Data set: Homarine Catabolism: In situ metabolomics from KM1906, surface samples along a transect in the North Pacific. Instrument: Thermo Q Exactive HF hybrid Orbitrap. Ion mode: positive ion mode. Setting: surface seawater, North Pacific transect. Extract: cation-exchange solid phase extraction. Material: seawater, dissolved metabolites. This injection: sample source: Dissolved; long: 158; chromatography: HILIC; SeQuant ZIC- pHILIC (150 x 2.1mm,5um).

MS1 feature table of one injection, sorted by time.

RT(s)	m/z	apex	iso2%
181	95.019	1.8e4	-
181	148.039	1.7e4	-
181	305.108	1.6e4	-
182	84.045	2.3e4	-
182	230.085	2.0e4	-
183	250.051	3.5e4	-
183	191.013	2.9e4	-
183	147.081	1.9e4	-
183	88.022	1.6e4	-
183	167.107	2.2e4	-
183	106.066	2.1e4	-
183	227.201	1.8e4	-
184	261.121	5.1e4	-
184	122.060	3.4e4	-
184	493.329	1.7e4	-
184	202.144	1.6e4	-
185	235.081	3.9e4	-
185	191.053	2.6e4	-
185	233.186	2.4e4	-
185	401.888	2.3e4	-
185	382.877	2.2e4	-
185	193.134	2.0e4	-
185	193.002	1.9e4	-
185	227.599	1.8e4	-
185	246.243	1.8e4	-
185	171.186	1.6e4	-
186	123.117	2.1e4	-
186	129.139	1.8e4	-
186	99.100	1.7e4	-
187	176.071	2.2e4	-
187	181.123	1.8e4	-
187	213.160	1.7e4	-
187	186.953	1.6e4	-
188	432.239	2.6e4	-
188	140.082	2.4e4	-
188	145.986	1.8e4	-
188	275.278	1.7e4	-
188	136.076	1.7e4	-
188	193.102	1.7e4	-
189	251.223	1.7e4	-
